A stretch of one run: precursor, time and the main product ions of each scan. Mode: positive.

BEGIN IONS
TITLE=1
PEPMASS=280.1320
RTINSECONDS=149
96.0145 5
101.0256 9
120.0804 11
122.0558 5
125.0677 5
136.0576 16
136.0671 8
136.0739 7
136.9885 4
139.0679 8
152.0174 8
153.0319 4
162.0400 21
165.0532 16
168.0130 7
174.0427 4
174.0533 8
174.0615 11
174.0932 5
175.1027 5
175.1189 6
180.0978 12
199.0243 5
201.0468 34
201.0581 13
202.0510 100
203.0549 7
212.2596 5
216.1511 6
217.0067 5
217.0193 4
221.0081 5
221.0889 5
263.1431 10
END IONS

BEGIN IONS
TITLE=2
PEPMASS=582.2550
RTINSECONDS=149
112.1170 5
141.0583 6
147.0538 7
157.0538 7
178.1235 42
187.0595 5
190.1223 9
222.1458 18
223.1545 6
226.1449 43
227.1473 10
240.1613 14
243.1499 5
244.1511 42
244.1637 8
258.1269 5
258.1697 25
260.1178 6
276.1863 11
399.1700 6
402.1667 6
406.1979 7
412.1937 7
461.0303 13
483.2729 9
491.2248 8
493.4398 5
499.2433 5
501.1837 6
532.1553 9
539.3289 10
546.2606 9
564.2142 13
564.2511 39
564.2732 100
565.2717 34
END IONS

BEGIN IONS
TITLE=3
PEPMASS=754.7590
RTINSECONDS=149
178.1275 3
227.1529 1
244.1526 8
245.1613 2
262.1690 2
262.1815 2
285.1399 1
339.0529 2
352.1751 2
386.0854 1
403.6710 2
406.2053 2
424.0451 1
430.0351 1
468.1288 2
495.9786 1
526.1790 1
551.2501 1
552.1602 1
568.2679 2
577.1207 1
592.0875 1
592.3103 2
593.6359 1
602.7048 3
623.1718 2
624.2040 1
629.9949 1
638.2389 1
712.3190 1
745.7615 25
746.2491 17
746.2787 3
746.7562 14
747.2626 2
754.7676 100
END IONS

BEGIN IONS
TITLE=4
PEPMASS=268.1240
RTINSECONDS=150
70.0674 5
84.0850 7
94.0655 5
108.0495 5
108.0824 9
110.0543 6
111.0852 7
122.0593 100
138.0520 18
138.0585 36
145.0785 4
150.0536 43
153.0129 5
153.0723 4
160.0505 11
163.9999 6
165.0502 5
168.0654 36
169.0676 7
177.0720 5
180.1099 7
186.0829 6
191.0327 5
197.0980 12
204.9685 5
205.0977 4
210.1248 6
218.0745 5
220.1288 6
221.1446 5
222.0868 7
223.0597 7
223.1405 5
236.0757 6
250.1494 6
END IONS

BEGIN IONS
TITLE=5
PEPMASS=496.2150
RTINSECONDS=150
115.0414 5
118.0897 7
146.0753 7
156.1490 6
196.1300 5
214.1453 100
230.1241 10
232.1547 49
238.1305 6
247.1172 7
252.0529 4
269.1176 5
272.0971 12
300.1133 4
316.1669 5
328.1054 4
332.1030 4
335.0759 5
335.1165 5
346.1826 13
346.2038 12
347.2079 10
364.0578 7
364.2039 11
377.0458 5
449.0449 4
461.0836 5
461.1754 4
476.0490 4
478.2195 17
478.2391 54
479.2349 15
END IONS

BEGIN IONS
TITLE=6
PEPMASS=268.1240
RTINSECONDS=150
81.0493 5
96.0435 5
97.0737 6
110.0562 4
110.0635 6
112.1175 8
116.0731 5
120.0560 5
122.0625 100
123.0794 5
127.0859 5
136.0600 5
138.0546 27
141.0822 4
146.0426 7
150.0536 23
152.0571 5
162.0716 4
166.0294 6
168.0700 34
177.0718 4
182.1329 6
186.0015 5
186.0191 5
186.0767 9
187.0943 9
191.0369 6
191.9584 10
202.0766 5
204.1413 6
220.1347 10
220.1483 5
232.0853 5
233.1653 6
250.1075 10
250.1410 7
END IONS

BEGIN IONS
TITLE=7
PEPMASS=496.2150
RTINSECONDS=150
97.0312 11
100.1134 9
103.0393 17
115.0384 10
116.0758 10
149.0254 23
157.0103 9
157.0521 18
172.1484 21
196.1371 12
213.1287 9
214.1382 91
214.1485 98
214.1619 14
215.1538 19
229.1272 8
232.1586 68
238.1331 14
245.1640 15
259.1437 7
301.0331 7
316.1898 15
334.9490 7
336.1819 7
346.1349 9
346.1762 14
346.1881 18
346.2002 14
349.1480 8
367.1264 9
374.0712 9
388.0585 8
478.2255 100
478.2611 20
479.2435 63
496.2082 38
END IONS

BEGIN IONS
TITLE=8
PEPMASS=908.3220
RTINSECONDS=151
178.1259 1
180.1314 1
244.1691 1
262.1710 1
263.1741 1
270.0468 1
278.1296 2
322.1692 1
350.0359 1
493.1088 1
494.1205 1
520.6611 1
555.8683 1
567.2057 2
597.1207 1
623.3018 2
626.9943 1
630.7563 2
646.0668 2
675.6093 1
709.7579 1
717.1857 2
748.2172 1
748.3416 6
749.3370 1
756.2499 1
797.1753 1
863.0695 1
863.1468 1
891.3112 1
898.8048 3
898.8342 3
899.2982 15
899.8043 5
900.3102 2
908.3166 100
END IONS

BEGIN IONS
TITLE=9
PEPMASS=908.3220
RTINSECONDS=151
97.0305 3
145.0556 3
226.1455 4
244.1556 6
276.1674 2
363.0464 1
480.1899 2
523.0986 1
550.2053 2
551.2653 2
578.7386 1
579.2108 1
600.1188 2
608.1230 2
630.1500 1
636.6641 2
677.2332 3
711.2448 2
730.3493 2
731.3085 2
748.3028 1
748.3281 4
750.3003 1
800.1961 4
842.2131 2
858.6116 2
863.2795 2
864.3948 3
870.3920 1
875.3722 1
898.8245 3
899.2897 7
899.3248 8
899.8182 13
900.3286 2
908.3154 100
END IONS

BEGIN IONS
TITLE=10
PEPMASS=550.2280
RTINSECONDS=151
144.0639 4
162.0861 5
226.1392 6
226.1482 9
242.1345 5
242.1480 9
244.1532 100
245.1544 4
306.1148 5
306.1303 6
388.2066 8
391.0994 4
406.1936 16
406.2099 62
407.2134 16
424.2063 7
448.2331 4
469.1719 5
486.1295 4
532.2245 5
532.2490 11
END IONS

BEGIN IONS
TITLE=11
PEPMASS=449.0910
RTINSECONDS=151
98.0582 12
112.1136 31
127.0403 8
142.1282 13
176.1114 10
182.1163 8
189.1010 12
211.1554 11
213.1337 14
221.0952 8
227.1496 11
228.1656 10
234.0550 12
257.0142 13
259.0985 14
272.0483 8
282.1164 8
287.0600 100
287.0783 46
287.1804 10
288.0632 15
292.1252 12
298.9634 8
307.1664 19
311.0630 12
316.0459 14
318.1175 9
321.0648 10
321.1096 8
340.0934 12
389.0879 25
431.2388 19
432.1337 9
432.2450 14
436.0480 10
440.7534 13
END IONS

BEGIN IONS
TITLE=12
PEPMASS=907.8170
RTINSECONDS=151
184.1301 1
244.1586 2
245.0789 1
266.0974 1
269.9035 1
362.2269 1
388.2075 1
461.0941 1
468.1064 3
473.9490 1
531.1095 2
552.1437 1
591.2005 1
635.1866 1
661.0275 1
730.3127 2
732.7469 1
736.1513 1
746.2488 1
746.5773 1
748.3283 6
749.3414 1
789.6028 1
801.1924 1
805.9919 1
810.2687 1
841.2090 1
863.2136 1
891.2138 1
898.7892 2
898.8167 1
899.3004 4
899.3306 1
899.8178 2
900.3011 1
907.8195 100
END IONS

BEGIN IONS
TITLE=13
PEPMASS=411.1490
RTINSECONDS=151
70.0661 16
95.0507 6
97.0438 8
110.0628 48
112.0745 100
112.0805 27
113.0864 6
128.0557 7
137.0712 8
140.0654 13
140.0716 30
158.0828 17
169.0573 16
179.0868 7
186.0431 7
187.9684 7
199.0526 8
203.0406 7
208.1056 10
211.1077 9
213.1324 8
228.0791 7
235.1255 8
243.0209 8
243.0562 8
273.1251 11
276.1349 7
297.0161 9
311.8182 7
351.1570 15
353.1057 8
359.1197 7
366.1268 7
394.2166 7
394.2616 7
411.1445 8
END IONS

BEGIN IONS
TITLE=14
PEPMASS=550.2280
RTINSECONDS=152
127.0380 8
162.0733 6
226.1498 7
244.1533 100
244.1662 22
245.1631 4
273.0597 5
306.1128 6
306.1374 4
339.1341 4
346.0020 9
404.1894 8
406.2064 78
407.2130 15
468.1743 5
532.2434 10
END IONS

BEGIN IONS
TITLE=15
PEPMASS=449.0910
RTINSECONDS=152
97.0258 18
112.1177 28
132.1094 39
141.0692 17
147.0472 19
161.0792 23
175.0529 20
186.0695 16
206.0840 20
225.1180 16
228.0430 16
244.0029 23
244.0818 18
244.1455 29
244.1659 18
252.1006 27
256.1461 21
258.1361 26
269.0862 18
283.0947 35
284.1762 29
287.0597 100
287.0853 41
288.0644 36
288.1796 16
302.1580 34
303.1537 25
318.0947 25
319.0378 16
344.9601 25
349.1871 18
361.1758 19
388.1566 22
394.2249 17
395.1237 30
432.0633 20
END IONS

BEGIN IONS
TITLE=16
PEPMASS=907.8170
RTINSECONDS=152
178.1234 1
226.1573 4
244.1538 3
245.1553 1
276.1560 2
370.1908 1
386.2102 1
473.5709 1
538.0092 2
573.1424 7
582.1364 1
606.1318 1
724.2051 1
727.2599 1
730.2660 1
731.3276 1
747.2033 2
748.3123 6
748.3337 4
748.3952 1
749.3359 4
755.7803 1
770.2172 1
787.2553 1
797.2162 1
820.8491 2
849.3337 1
863.3915 1
898.7148 1
898.8026 8
898.8365 8
899.3056 3
900.3129 1
900.3618 5
901.9086 2
907.8157 100
END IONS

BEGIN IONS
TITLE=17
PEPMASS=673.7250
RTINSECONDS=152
97.0301 14
128.0438 15
162.0433 18
172.0435 16
213.0754 15
244.1536 100
247.0966 26
260.1544 21
264.1437 19
284.0619 17
302.0832 17
314.0580 14
329.0844 16
348.0919 29
374.1611 13
406.1988 61
406.2121 31
419.1458 34
453.2495 22
486.9727 13
504.0475 15
504.1754 18
511.1145 22
520.6722 19
520.6906 46
524.5588 18
541.7906 23
544.3653 15
551.2349 13
568.3830 31
620.0601 17
636.1904 42
664.7348 15
665.2263 14
665.7366 16
END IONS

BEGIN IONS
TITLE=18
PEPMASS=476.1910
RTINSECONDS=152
112.1109 5
180.1092 5
203.0592 4
244.1548 100
245.1581 14
271.1364 8
290.1653 4
459.2287 4
END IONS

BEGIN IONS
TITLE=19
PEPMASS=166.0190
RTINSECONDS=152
69.9871 8
72.9393 5
75.0220 5
77.0390 4
79.0529 5
84.9569 48
84.9615 100
92.0510 4
92.0625 8
95.0375 5
95.0748 5
103.0154 4
103.0376 6
120.0893 5
121.0279 8
121.0433 5
121.0667 4
123.0442 5
123.0517 6
124.0363 4
124.0738 6
124.0848 17
125.9739 5
137.0201 6
148.0187 5
END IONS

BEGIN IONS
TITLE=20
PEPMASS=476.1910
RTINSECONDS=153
97.0333 7
98.0419 11
112.1162 12
112.1226 11
127.0382 9
142.1257 9
147.0257 7
153.0702 9
162.0810 24
163.0511 7
187.0610 24
187.0717 7
199.0735 9
209.1056 7
217.1194 7
226.1465 7
228.1629 11
241.1056 14
244.1572 100
252.0020 7
252.0704 8
300.2117 7
317.1665 15
323.1661 10
346.2013 12
355.9994 9
361.1162 18
364.2142 9
373.1617 9
374.1229 12
376.1141 9
381.0113 7
395.1349 11
403.0612 7
406.2079 13
459.2478 8
END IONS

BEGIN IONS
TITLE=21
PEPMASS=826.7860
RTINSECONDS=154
145.1006 1
244.0850 1
244.1554 5
361.0376 2
388.0666 1
406.1979 3
406.2170 2
408.2172 2
449.6696 2
475.1059 3
507.1384 3
521.1902 1
523.2280 2
524.0949 2
544.1031 3
545.0452 2
551.0787 1
555.2492 1
631.5886 3
644.5817 2
670.0843 2
681.2178 1
716.1439 2
741.5071 1
748.2961 3
761.5777 5
797.2391 2
797.3699 3
810.1699 1
810.3076 2
813.7302 1
817.7640 3
817.8142 2
818.2741 2
826.7858 100
END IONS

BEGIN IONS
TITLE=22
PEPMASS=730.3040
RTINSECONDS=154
242.1402 8
404.1909 100
405.1900 13
712.2984 16
730.3136 42
END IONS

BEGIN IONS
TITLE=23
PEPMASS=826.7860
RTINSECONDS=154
120.0775 8
162.0369 9
163.0551 17
226.1506 15
244.1520 32
249.0049 11
253.0721 15
290.1234 9
305.0566 8
306.1183 11
406.2132 11
486.9775 8
564.6806 8
586.0286 11
593.8367 18
608.3016 11
617.8602 12
619.9888 9
637.7416 63
638.9838 9
659.9597 10
667.1196 9
672.1824 10
708.5276 10
720.4348 14
745.4517 8
763.7427 13
780.3458 15
781.1055 9
784.7781 11
787.0755 8
800.0635 9
817.2487 11
817.7953 21
819.2142 8
826.7747 100
END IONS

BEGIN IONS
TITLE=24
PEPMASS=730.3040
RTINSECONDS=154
242.1350 4
404.1916 100
405.1973 17
712.3029 13
END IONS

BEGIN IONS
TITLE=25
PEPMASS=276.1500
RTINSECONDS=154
68.0548 5
81.0356 8
99.0423 6
108.0460 100
112.0423 6
117.0615 4
124.1124 5
129.0552 6
140.0715 26
158.0831 15
182.1209 7
190.0886 7
194.1071 4
212.0834 4
216.1626 5
222.1483 5
240.1618 32
258.1712 32
259.0751 4
259.1263 4
END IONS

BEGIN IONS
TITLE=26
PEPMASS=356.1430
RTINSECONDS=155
112.0396 42
194.1183 100
195.1192 11
END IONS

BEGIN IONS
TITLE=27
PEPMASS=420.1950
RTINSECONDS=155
144.0662 5
162.0758 7
162.0844 5
244.1561 100
245.1632 6
402.1789 4
END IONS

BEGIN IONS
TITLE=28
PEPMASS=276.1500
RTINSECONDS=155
81.0306 10
81.0381 5
83.0871 7
88.0380 4
96.0457 19
97.0289 8
99.0441 9
99.0510 9
108.0458 100
112.1120 4
114.0966 6
117.0554 10
128.0706 5
132.0506 7
134.0836 6
140.0641 8
140.0741 21
144.0707 8
161.0621 4
161.0784 5
166.0595 4
177.1018 5
178.1208 6
178.1354 9
204.0687 5
222.1436 11
222.1539 9
223.1567 5
226.1416 7
240.1508 4
240.1650 26
241.1678 7
258.1123 7
258.1653 14
258.1765 24
259.1230 6
END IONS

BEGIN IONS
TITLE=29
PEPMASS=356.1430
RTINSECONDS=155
110.0660 6
112.0410 58
194.1178 100
215.0929 4
END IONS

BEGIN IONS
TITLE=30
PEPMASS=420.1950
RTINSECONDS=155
145.0560 4
162.0770 8
202.9694 5
244.1543 100
244.1648 28
245.1568 7
304.1931 5
END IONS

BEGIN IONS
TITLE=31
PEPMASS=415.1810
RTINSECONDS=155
153.0644 8
193.1349 44
194.1316 4
235.1449 27
253.1557 100
254.1607 8
355.1860 9
END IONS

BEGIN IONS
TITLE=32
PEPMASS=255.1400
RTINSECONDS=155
71.0719 8
82.0646 19
82.0707 17
83.0826 9
85.9896 21
95.0596 100
96.0639 13
102.0583 8
107.0622 16
109.0799 7
112.1146 10
119.0615 20
120.0687 7
125.0705 30
127.9939 10
137.0667 52
137.0800 28
138.0709 10
138.0783 7
145.0758 7
154.0553 9
155.0798 73
155.0919 11
163.1300 7
167.0749 8
173.0955 69
174.0938 10
177.1389 48
194.0862 8
196.0631 15
196.1257 11
220.1588 22
222.0096 12
224.9877 11
237.1586 13
238.1833 11
END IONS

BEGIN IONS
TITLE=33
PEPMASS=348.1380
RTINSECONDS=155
97.0284 4
98.0590 6
108.0435 7
108.0847 6
116.9983 5
126.0554 100
162.0793 17
173.1384 4
174.0599 7
186.0767 6
208.1326 15
210.0939 5
214.1422 11
244.1566 8
268.1627 7
274.0665 5
286.1627 15
286.1786 4
291.0905 7
303.1471 5
312.1537 5
330.1551 45
331.0938 7
END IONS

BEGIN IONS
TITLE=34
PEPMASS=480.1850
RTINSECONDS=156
96.0482 7
156.1033 4
190.0531 5
226.1454 26
233.0685 5
244.1538 100
245.1575 12
245.1720 4
262.1595 6
262.1706 7
262.1805 5
268.1385 5
462.1944 16
END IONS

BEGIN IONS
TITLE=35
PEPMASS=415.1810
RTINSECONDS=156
193.1336 41
193.1441 7
194.1343 4
235.1437 25
235.1548 5
253.1563 100
254.1560 13
355.1868 9
356.1898 4
END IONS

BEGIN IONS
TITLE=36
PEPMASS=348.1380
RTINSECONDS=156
83.0916 15
85.0272 6
86.0357 5
97.0323 24
98.0598 15
98.0657 7
100.1127 7
103.0564 5
108.0411 8
108.0473 12
109.0310 7
126.0542 100
139.0777 5
144.0685 16
147.0453 7
155.0908 5
187.0745 8
191.0638 14
195.0611 7
208.1311 17
214.1418 19
215.0934 6
215.1498 6
230.0597 10
230.0760 8
240.0663 8
246.0766 7
268.1595 22
286.1557 9
286.1707 20
287.1676 9
312.1426 9
330.1537 55
331.1570 10
331.1730 6
331.6896 5
END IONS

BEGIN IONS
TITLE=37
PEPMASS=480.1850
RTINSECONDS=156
190.0514 4
207.0719 5
226.1396 10
226.1563 4
244.1548 100
245.1591 8
262.1671 18
268.1441 8
271.0358 9
345.1649 5
424.2172 5
462.1979 30
END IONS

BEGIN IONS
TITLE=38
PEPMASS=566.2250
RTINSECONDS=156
548.2340 100
549.2394 20
END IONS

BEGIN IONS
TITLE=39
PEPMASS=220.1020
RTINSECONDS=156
92.0462 5
92.0524 4
93.0575 13
120.0436 22
120.0535 8
138.0543 100
138.0618 37
139.0583 6
161.0270 8
END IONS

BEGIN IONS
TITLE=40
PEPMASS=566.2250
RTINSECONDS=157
548.2335 100
549.2192 5
549.2444 17
END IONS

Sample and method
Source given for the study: cover crops
Preparation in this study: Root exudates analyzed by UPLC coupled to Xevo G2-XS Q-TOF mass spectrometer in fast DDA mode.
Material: root exudate
Title: CoverCrop RootExudates LCMS/MS DDA
Keywords: cover crops
